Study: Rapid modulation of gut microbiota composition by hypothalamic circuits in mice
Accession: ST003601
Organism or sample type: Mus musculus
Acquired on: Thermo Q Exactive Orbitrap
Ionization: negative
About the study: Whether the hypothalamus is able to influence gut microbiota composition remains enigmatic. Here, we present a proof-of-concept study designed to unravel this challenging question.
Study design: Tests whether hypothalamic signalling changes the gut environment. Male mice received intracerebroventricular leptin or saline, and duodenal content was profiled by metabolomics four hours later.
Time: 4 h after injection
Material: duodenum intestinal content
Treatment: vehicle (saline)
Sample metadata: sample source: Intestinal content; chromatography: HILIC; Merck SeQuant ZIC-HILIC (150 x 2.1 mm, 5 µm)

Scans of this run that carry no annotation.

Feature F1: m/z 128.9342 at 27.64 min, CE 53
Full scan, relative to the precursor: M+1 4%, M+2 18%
66.6737 (139), 77.2495 (151), 84.9437 (999), 91.9906 (237), 98.5065 (166)

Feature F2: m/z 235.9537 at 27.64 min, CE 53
61.9883 (999), 136.9154 (36), 164.9782 (33), 177.0212 (31), 195.0764 (32), 233.8203 (36)

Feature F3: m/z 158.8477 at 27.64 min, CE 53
57.7956 (150), 79.2471 (166), 85.2903 (184), 116.7138 (176), 143.0537 (201), 158.8481 (999)

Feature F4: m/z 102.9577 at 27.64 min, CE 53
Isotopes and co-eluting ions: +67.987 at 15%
68.1746 (999), 78.1172 (961)

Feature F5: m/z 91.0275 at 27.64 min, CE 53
51.7925 (999)

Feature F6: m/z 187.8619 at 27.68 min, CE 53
61.9883 (999), 141.8695 (670), 159.8800 (460), 187.8621 (65)

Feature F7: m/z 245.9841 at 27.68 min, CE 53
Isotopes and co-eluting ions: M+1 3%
61.9883 (999), 68.9959 (17), 91.9895 (13)

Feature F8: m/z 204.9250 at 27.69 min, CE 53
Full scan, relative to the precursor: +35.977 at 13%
61.9884 (999), 83.1067 (54), 85.9464 (47), 87.1107 (46), 95.0716 (47)

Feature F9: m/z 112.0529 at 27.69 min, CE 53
53.4362 (171), 78.5615 (203), 80.2697 (200), 91.9892 (270), 112.0532 (999)

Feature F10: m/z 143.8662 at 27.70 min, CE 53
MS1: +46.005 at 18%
66.1482 (437), 67.3724 (473), 71.7325 (494), 86.7104 (494), 91.9901 (999), 98.6947 (448), 131.0826 (460)

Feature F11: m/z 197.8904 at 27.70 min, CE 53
61.9883 (999), 65.9489 (50), 91.9902 (107), 162.8400 (122)

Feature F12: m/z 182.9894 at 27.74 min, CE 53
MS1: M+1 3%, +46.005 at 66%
68.9958 (999), 112.9870 (276)

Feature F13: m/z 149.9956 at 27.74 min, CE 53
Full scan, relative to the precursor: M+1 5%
61.8876 (222), 61.8954 (203), 91.9889 (295), 106.0058 (357), 149.9965 (999)

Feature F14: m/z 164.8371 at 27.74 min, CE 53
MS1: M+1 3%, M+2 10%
55.1843 (52), 59.2287 (50), 61.9885 (58), 68.2248 (51), 75.6916 (63), 78.8392 (51), 134.3549 (58), 160.9322 (59), 164.8374 (999)

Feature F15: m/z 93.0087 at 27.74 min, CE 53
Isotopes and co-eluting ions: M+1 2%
55.0207 (210), 65.0148 (568), 93.0105 (999)

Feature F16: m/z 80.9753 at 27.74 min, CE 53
56.4067 (999), 59.1701 (856), 64.0657 (786), 69.4378 (861), 72.3424 (957), 73.2490 (915)

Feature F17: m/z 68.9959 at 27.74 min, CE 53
52.4515 (999), 56.2341 (906), 65.6183 (779)

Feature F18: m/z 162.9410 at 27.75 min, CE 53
61.9883 (999), 91.9931 (69), 110.0550 (51)

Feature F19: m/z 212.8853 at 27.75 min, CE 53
57.9755 (90), 61.0354 (106), 61.9883 (731), 63.0951 (93), 120.9001 (999), 129.0140 (81), 148.9486 (93), 184.9037 (182)

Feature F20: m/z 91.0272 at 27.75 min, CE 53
89.2616 (999)

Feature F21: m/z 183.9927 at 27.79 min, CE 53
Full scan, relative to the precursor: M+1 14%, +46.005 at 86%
55.0239 (28), 57.9755 (40), 68.9958 (999), 69.9992 (446), 91.9918 (74), 101.0378 (26), 112.9872 (74), 113.9906 (205), 128.9398 (31), 137.9062 (38)

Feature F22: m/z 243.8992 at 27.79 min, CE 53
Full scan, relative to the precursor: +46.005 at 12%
61.9883 (999), 91.9886 (26), 91.9940 (20), 148.8437 (20), 156.1283 (19), 197.9074 (27), 233.8956 (28), 243.9002 (41)

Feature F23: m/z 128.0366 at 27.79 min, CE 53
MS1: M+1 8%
52.7079 (108), 55.1041 (118), 59.6969 (98), 91.9905 (318), 128.0370 (999)

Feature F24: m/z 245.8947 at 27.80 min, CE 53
61.9884 (999), 68.9960 (15)

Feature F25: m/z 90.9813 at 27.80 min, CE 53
53.9693 (769), 57.6313 (999), 66.8817 (890)

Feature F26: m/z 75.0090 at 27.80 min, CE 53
53.0896 (102), 53.4837 (100), 75.0090 (999)

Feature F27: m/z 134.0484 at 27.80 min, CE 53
91.9900 (399), 92.0264 (300), 107.0374 (564), 117.1577 (304), 134.0486 (999)

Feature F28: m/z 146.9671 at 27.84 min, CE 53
61.9884 (999)

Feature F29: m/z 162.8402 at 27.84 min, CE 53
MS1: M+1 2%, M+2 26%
53.0813 (13), 53.9356 (16), 56.0333 (12), 61.9883 (353), 88.9119 (14), 91.9907 (16), 96.0196 (14), 162.8405 (999)

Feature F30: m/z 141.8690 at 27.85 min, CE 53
58.9188 (382), 87.1212 (491), 91.9918 (999), 99.9267 (550), 116.9692 (472), 141.8694 (609)

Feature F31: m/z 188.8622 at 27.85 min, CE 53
61.9883 (999), 63.0499 (67), 75.9661 (72), 124.8926 (115), 142.8700 (287), 160.8808 (119)

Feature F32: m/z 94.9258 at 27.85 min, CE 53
51.3556 (634), 60.1247 (806), 62.1140 (597), 66.6384 (680), 75.7639 (728), 76.3808 (699), 84.9312 (655), 88.7451 (750), 94.9259 (999)

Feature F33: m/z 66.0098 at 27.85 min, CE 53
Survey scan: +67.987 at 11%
52.3556 (18), 52.6800 (18), 55.5480 (21), 60.6013 (18), 66.0098 (999)

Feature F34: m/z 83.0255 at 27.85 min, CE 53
51.9529 (166), 56.9606 (117), 71.0810 (160), 83.0256 (999)

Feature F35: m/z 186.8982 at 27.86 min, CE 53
61.9883 (999), 91.9917 (58), 95.1227 (42), 122.8958 (322), 186.8995 (74)

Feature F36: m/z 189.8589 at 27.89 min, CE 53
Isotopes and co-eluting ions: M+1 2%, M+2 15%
61.9883 (999), 143.8665 (646), 159.8800 (10), 161.8770 (421), 189.8592 (77)

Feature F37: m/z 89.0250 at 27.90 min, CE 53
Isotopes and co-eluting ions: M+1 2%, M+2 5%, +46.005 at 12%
52.7428 (28), 56.5953 (28), 81.6607 (27), 82.3467 (27), 89.0251 (999)

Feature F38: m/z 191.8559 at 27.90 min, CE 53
61.9883 (999), 91.9935 (43), 145.8635 (624), 163.8739 (369), 191.8569 (44)

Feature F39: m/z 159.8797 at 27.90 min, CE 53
61.9883 (654), 78.9602 (96), 91.9922 (181), 111.8901 (100), 141.8694 (999), 159.8800 (597)

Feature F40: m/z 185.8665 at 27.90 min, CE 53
57.9757 (97), 61.9883 (999), 69.9402 (65), 91.8684 (56), 91.9890 (96), 91.9938 (84), 96.9104 (59), 103.8558 (57), 116.9218 (61), 139.8742 (621), 157.8849 (457)

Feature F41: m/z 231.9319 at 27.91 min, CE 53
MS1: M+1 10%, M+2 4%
61.9883 (999), 91.9898 (28), 99.9268 (185), 146.0040 (29), 163.9539 (28), 175.9466 (33)

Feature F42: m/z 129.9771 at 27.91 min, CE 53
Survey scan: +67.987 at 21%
61.7330 (22), 61.9883 (999), 85.4896 (25), 88.0411 (27), 91.9925 (24), 106.5534 (33), 128.4266 (27)

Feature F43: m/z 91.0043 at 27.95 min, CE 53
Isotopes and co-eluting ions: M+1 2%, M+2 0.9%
52.0768 (743), 75.2907 (782), 77.1456 (805), 78.7327 (999), 79.9478 (709), 80.0068 (814), 82.2725 (755)

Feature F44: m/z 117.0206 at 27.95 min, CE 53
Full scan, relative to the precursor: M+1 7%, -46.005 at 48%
57.9520 (89), 73.0297 (999), 99.9268 (479), 105.8954 (92), 117.0209 (221)

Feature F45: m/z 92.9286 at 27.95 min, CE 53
65.0147 (932), 65.9986 (313), 92.9291 (999)

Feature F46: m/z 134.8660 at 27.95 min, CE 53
65.0145 (218), 66.0095 (80), 69.0132 (85), 89.0252 (97), 92.0262 (563), 134.8667 (999)

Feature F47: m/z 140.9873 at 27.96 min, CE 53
63.1289 (840), 64.9285 (819), 85.4323 (857), 106.2781 (882), 112.4054 (896), 138.5057 (999)

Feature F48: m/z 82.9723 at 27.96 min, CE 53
57.5442 (824), 61.6274 (741), 77.1779 (999), 79.8216 (888)

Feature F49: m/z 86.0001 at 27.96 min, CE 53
67.7079 (999), 84.2645 (961)

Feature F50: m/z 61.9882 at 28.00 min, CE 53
61.9883 (999)

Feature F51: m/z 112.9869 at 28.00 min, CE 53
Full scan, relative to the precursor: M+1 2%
68.9959 (999), 112.9870 (35)

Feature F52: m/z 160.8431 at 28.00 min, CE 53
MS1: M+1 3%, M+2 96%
50.0482 (11), 91.9906 (23), 106.0246 (12), 136.8909 (13), 160.8433 (999)

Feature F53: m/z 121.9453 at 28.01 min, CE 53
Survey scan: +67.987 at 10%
50.7367 (25), 51.5656 (19), 55.5592 (24), 59.0722 (21), 61.9884 (999), 62.8270 (24), 79.6119 (26), 114.2799 (23), 114.9747 (31)

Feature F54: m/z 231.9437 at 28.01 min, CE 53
50.0697 (21), 61.9883 (999), 90.0143 (19), 99.9268 (130), 115.9223 (32)

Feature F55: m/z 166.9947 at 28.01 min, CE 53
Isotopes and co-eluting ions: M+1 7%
68.9957 (999), 91.9887 (260), 91.9934 (280)

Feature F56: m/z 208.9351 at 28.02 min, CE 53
51.9467 (384), 61.9884 (480), 85.9773 (447), 91.9918 (999), 199.1876 (470)

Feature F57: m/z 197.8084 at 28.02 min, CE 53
61.9883 (999), 68.9958 (87), 86.8936 (74), 91.9893 (105), 160.8444 (99), 162.8406 (229), 195.0561 (80)

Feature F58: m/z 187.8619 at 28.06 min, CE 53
61.9883 (999), 141.8694 (635), 159.8800 (425), 187.8620 (64)

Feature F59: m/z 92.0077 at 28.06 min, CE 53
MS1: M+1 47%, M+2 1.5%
53.6622 (867), 67.4947 (897), 71.0106 (999)

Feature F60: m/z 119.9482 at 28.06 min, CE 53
61.9883 (999), 91.9918 (19)

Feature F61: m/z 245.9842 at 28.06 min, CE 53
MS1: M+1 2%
61.9884 (999), 68.9959 (12), 91.9221 (15)

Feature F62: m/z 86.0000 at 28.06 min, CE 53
55.6085 (75), 60.8765 (85), 64.0601 (82), 72.6003 (78), 74.2440 (79), 86.0001 (999)

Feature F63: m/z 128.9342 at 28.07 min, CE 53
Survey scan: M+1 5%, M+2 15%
84.9437 (999), 88.0713 (107), 91.9883 (150), 91.9934 (246)

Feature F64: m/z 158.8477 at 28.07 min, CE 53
64.6003 (309), 68.9961 (377), 107.0472 (357), 112.3046 (334), 132.6545 (338), 136.2408 (387), 158.8484 (999)

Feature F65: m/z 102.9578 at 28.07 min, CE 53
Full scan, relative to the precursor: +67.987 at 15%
51.3519 (262), 55.7381 (332), 61.9883 (999), 63.6657 (316), 71.2190 (319), 74.0714 (375), 91.9911 (715), 98.2895 (353)

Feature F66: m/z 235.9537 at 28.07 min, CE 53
53.7825 (32), 55.5236 (36), 56.7826 (39), 58.7621 (37), 61.9883 (999), 91.9914 (93), 92.6231 (45), 98.5973 (44), 143.2585 (42), 143.5791 (41), 226.5484 (44)

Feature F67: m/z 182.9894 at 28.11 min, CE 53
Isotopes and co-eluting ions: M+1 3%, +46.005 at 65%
68.9958 (999), 112.9871 (286)

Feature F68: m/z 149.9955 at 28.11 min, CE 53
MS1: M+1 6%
51.9943 (195), 67.8850 (261), 91.9909 (392), 106.0058 (668), 149.9961 (999)

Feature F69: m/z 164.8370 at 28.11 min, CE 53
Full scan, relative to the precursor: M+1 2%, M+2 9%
61.9882 (91), 80.1163 (49), 91.9926 (90), 164.8372 (999)

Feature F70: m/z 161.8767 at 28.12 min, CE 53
73.0123 (199), 83.9850 (206), 91.9904 (440), 143.8662 (999), 161.8773 (779)

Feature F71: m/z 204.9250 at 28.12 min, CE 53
61.9883 (999), 79.9861 (54), 81.8788 (49), 91.9897 (59), 99.9266 (58)

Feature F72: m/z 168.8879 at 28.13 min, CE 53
61.9883 (999), 91.9898 (306), 118.0329 (310), 122.8956 (948)

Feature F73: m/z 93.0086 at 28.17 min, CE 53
55.0629 (236), 64.0068 (272), 65.0146 (999), 65.9986 (394), 93.0104 (964)

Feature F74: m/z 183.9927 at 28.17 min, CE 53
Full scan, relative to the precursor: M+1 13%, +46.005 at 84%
57.9755 (47), 68.9958 (999), 69.9992 (431), 100.9351 (29), 112.9871 (104), 113.9904 (186), 126.0702 (30), 130.9785 (33)

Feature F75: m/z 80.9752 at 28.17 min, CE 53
51.4480 (834), 60.8052 (937), 60.9415 (911), 65.1415 (999)

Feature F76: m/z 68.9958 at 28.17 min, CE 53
51.9881 (898), 53.3845 (999), 53.5715 (805), 56.9936 (976)

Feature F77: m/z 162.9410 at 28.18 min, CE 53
61.9884 (999), 71.9953 (38), 91.9900 (48), 93.9380 (38), 97.8732 (36), 143.8350 (45)

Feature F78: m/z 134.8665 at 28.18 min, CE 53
65.0145 (318), 89.0256 (109), 92.0262 (744), 116.9815 (108), 134.8668 (999)

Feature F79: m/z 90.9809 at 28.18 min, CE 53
55.8352 (843), 61.2515 (869), 74.2589 (999), 79.7270 (981), 84.5773 (862), 86.7102 (981)

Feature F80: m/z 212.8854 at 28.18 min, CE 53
55.9967 (87), 61.9883 (664), 91.9921 (198), 120.9003 (999), 162.8201 (126), 164.8530 (118), 184.9037 (170), 191.9792 (117)

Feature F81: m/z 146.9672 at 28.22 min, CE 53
61.9884 (999)

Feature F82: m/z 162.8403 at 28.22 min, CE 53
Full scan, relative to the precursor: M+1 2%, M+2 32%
61.9883 (405), 74.9688 (13), 91.9934 (21), 162.8404 (999)

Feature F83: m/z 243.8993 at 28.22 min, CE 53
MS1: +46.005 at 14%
61.9883 (999), 70.9036 (24), 89.9266 (43), 104.0358 (25), 119.9251 (36), 200.1803 (24), 243.8986 (45)

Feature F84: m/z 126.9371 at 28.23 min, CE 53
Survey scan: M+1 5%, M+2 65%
56.4747 (67), 64.5371 (53), 65.6123 (54), 82.9465 (999), 102.3606 (76)

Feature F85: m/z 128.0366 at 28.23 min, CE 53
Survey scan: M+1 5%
52.2419 (116), 78.7802 (116), 102.0345 (138), 128.0368 (999)

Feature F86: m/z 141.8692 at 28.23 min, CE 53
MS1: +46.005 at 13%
60.2493 (502), 60.4035 (513), 67.8516 (587), 69.8755 (548), 91.9890 (999), 107.4596 (596), 117.2274 (540), 141.8696 (881)

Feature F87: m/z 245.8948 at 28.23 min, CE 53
61.9883 (999), 68.9958 (12), 91.9912 (14)

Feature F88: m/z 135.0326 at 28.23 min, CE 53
65.0146 (530), 66.0097 (213), 87.9990 (153), 89.0250 (180), 92.0262 (999), 93.9758 (129), 135.0326 (857)

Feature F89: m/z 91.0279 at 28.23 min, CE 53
52.6923 (868), 57.2276 (950), 58.4650 (905), 60.5844 (850), 65.5584 (999), 72.0842 (925)

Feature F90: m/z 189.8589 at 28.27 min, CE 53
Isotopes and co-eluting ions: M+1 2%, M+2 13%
61.9883 (999), 127.8719 (12), 143.8665 (594), 161.8770 (422), 189.8587 (64)

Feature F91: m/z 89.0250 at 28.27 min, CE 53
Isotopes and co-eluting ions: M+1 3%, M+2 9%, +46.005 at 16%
55.2756 (30), 58.2799 (37), 71.3164 (33), 89.0251 (999)
